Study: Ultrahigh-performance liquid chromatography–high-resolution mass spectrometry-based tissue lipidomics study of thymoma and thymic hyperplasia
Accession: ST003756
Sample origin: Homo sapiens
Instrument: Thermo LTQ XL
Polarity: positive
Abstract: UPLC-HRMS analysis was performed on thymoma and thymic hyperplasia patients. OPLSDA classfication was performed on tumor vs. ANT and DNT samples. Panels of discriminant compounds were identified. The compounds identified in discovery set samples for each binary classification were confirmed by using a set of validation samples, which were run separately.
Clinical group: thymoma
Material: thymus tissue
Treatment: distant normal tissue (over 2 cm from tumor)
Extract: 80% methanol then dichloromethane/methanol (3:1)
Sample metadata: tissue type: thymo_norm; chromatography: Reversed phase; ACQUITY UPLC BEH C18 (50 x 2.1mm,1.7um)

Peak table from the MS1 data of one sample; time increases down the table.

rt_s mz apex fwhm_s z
488 584.523 5.4e3 15 -
489 104.106 1.9e4 85 -
489 783.570 1.2e4 14 -
489 103.122 5.8e3 36 -
490 660.553 1.1e4 20 1
490 156.149 8.2e3 68 -
490 518.913 2.9e3 64 -
491 660.638 1.5e4 55 1
491 766.535 7.3e3 21 -
491 725.528 3.7e3 19 -
491 834.217 3.0e3 12 -
491 149.128 2.5e3 33 -
492 324.216 3.0e4 64 -
492 792.550 4.7e3 12 1
492 567.580 4.7e3 11 -
492 146.173 3.5e3 11 -
492 518.454 2.6e3 63 -
494 788.542 6.1e4 25 1
494 522.522 9.5e3 11 1
494 196.852 5.3e3 11 -
494 523.598 3.7e3 32 -
494 798.597 3.6e3 16 -
494 180.080 3.1e3 17 -
494 246.242 2.9e3 98 -
495 820.618 3.0e3 30 1
496 724.525 1.2e4 13 -
496 836.219 2.4e3 12 -
497 810.599 6.0e4 13 1
497 522.595 9.1e3 46 -
498 834.599 5.0e4 13 1
498 159.149 9.7e3 21 -
498 769.553 3.7e3 16 -
498 835.218 2.6e3 13 -
499 774.587 5.0e3 14 -
499 790.546 4.6e3 32 -
499 604.579 3.2e3 12 -
499 751.544 2.5e3 17 -
500 180.101 2.4e3 69 -
503 836.614 8.8e3 15 -
503 768.551 8.0e3 13 -
503 708.447 5.2e3 14 1
504 268.300 6.1e3 11 -
504 708.429 3.6e3 12 -
504 779.583 2.8e3 9 -
504 125.986 2.6e3 48 -
505 773.535 7.5e3 14 1
505 607.371 6.2e3 4 -
505 754.534 6.2e3 16 1
505 807.612 5.7e3 13 1
505 709.480 5.2e3 8 -
505 731.488 3.6e3 14 -
505 495.226 3.2e3 13 -
506 764.571 1.9e4 13 1
506 777.566 8.4e3 14 1
506 906.605 4.8e3 13 1
507 775.550 6.5e3 12 1
507 709.540 6.1e3 15 -
507 837.618 5.7e3 13 -
507 685.433 5.7e3 9 1
507 551.299 5.7e3 13 -
507 750.540 4.4e3 21 -
507 1052.706 3.4e3 15 -
508 734.524 4.6e3 15 1
508 607.380 4.0e3 12 -
508 680.461 3.9e3 16 -
508 708.417 3.7e3 14 -
508 177.130 3.3e3 16 -
508 218.138 2.8e3 33 -
508 174.127 2.4e3 21 -
509 582.507 2.2e4 12 1
509 708.490 1.2e4 11 1
509 752.534 4.4e3 16 1
510 610.539 5.3e4 12 1
510 686.570 4.2e4 13 1
510 665.458 5.0e3 11 -
510 708.576 3.6e3 16 -
510 708.465 3.5e3 9 -
510 429.190 2.9e3 10 -
511 658.539 2.2e4 14 1
511 607.361 2.7e3 11 -
511 965.672 2.6e3 10 -
512 758.567 2.9e4 17 -
512 478.291 1.4e4 14 -
512 196.851 7.3e3 21 -
512 551.307 3.1e3 15 -
512 495.234 2.9e3 26 -
512 747.596 2.5e3 15 -
512 719.605 2.5e3 8 -
512 275.211 2.5e3 9 -
512 429.412 2.4e3 14 -
513 607.369 3.3e3 9 -
513 688.577 3.0e3 16 -
514 719.602 2.9e3 16 -
515 712.585 1.9e4 11 1
518 684.554 9.8e3 13 1
518 708.540 4.8e3 4 -
518 613.477 2.7e3 11 -
519 212.212 2.5e3 17 -
520 726.542 7.9e3 17 1
522 752.555 9.5e3 13 1
522 611.605 4.5e3 9 1
522 172.152 2.5e3 11 -
523 607.367 2.4e3 6 -
524 734.610 2.0e4 12 -
524 520.506 1.6e4 11 1
524 560.499 3.0e3 14 -
525 700.526 1.0e4 16 1
526 984.514 3.9e3 15 -
526 538.534 3.9e3 12 -
526 429.173 3.7e3 9 -
526 734.855 3.4e3 10 -
526 733.566 2.7e3 10 -
526 618.006 2.7e3 8 -
527 734.543 5.8e4 11 1
527 794.895 3.8e3 96 -
527 734.780 3.1e3 8 -
527 796.621 2.6e3 9 -
527 183.770 2.4e3 6 -
528 756.548 2.2e4 13 1
528 850.535 1.4e4 15 1
528 735.529 9.7e3 9 -
528 735.438 4.6e3 7 -
528 753.585 3.9e3 16 -
528 735.423 3.0e3 8 -
528 731.560 2.5e3 9 -
529 761.552 9.5e3 6 -
529 731.581 7.6e3 15 -
529 801.566 6.6e3 10 1
529 822.540 5.3e3 10 1
529 610.529 3.9e3 19 -
529 734.833 3.4e3 11 -
529 734.307 3.3e3 7 -
530 814.556 1.3e4 28 1
530 183.645 9.9e3 18 -
530 735.617 7.5e3 10 1
530 734.339 4.9e3 8 3
530 183.895 4.5e3 16 -
530 918.521 4.4e3 14 -
530 640.621 4.2e3 19 -
530 890.527 4.0e3 18 -
530 228.195 2.6e3 52 -
530 746.059 2.4e3 9 -
531 735.595 2.8e4 13 1
531 734.647 1.2e4 16 1
531 734.484 8.7e3 14 -
531 273.493 7.8e3 22 -
531 794.556 6.5e3 14 -
531 734.460 6.1e3 12 -
531 730.538 5.1e3 15 1
531 734.793 3.6e3 8 -
531 772.522 3.1e3 10 -
531 745.065 2.7e3 9 -
531 119.089 2.7e3 6 -
531 196.766 2.5e3 22 -
532 196.844 1.0e4 7 -
532 734.673 7.4e3 10 -
532 734.436 5.2e3 14 3
532 734.370 3.3e3 11 3
533 734.726 4.7e3 16 -
533 798.538 2.4e3 16 -
534 793.554 2.8e4 14 -
534 761.610 2.2e4 8 1
534 283.741 9.2e3 29 -
534 760.703 7.9e3 19 -
534 760.790 4.6e3 15 -
534 760.359 3.3e3 18 -
534 186.854 3.2e3 12 -
535 760.515 2.2e4 10 -
535 760.662 1.7e4 12 1
535 760.449 8.0e3 11 3
535 761.689 6.2e3 12 -
535 761.477 4.0e3 16 -
535 762.522 3.4e3 8 -
536 760.560 4.6e4 18 1
536 196.846 1.3e4 21 -
536 768.549 1.2e4 15 1
536 760.463 7.2e3 19 -
536 794.888 5.2e3 21 -
536 761.485 4.8e3 16 -
536 1010.530 3.6e3 20 -
536 618.016 3.3e3 21 -
536 128.070 2.7e3 67 -
536 783.060 2.5e3 7 -
536 315.316 2.4e3 20 -
537 876.550 1.7e4 14 1
537 190.148 1.2e4 18 -
537 190.399 6.1e3 16 -
537 760.336 5.6e3 5 3
537 198.719 5.1e3 8 -
537 944.537 5.1e3 14 1
537 734.664 4.2e3 6 -
537 939.619 4.0e3 10 1
537 761.716 3.7e3 15 -
537 210.197 3.4e3 7 -
537 736.542 3.3e3 60 -
537 760.844 3.3e3 4 -
537 771.573 3.0e3 10 -
537 761.787 2.8e3 6 -
537 760.853 2.8e3 14 -
538 761.534 9.1e3 16 -
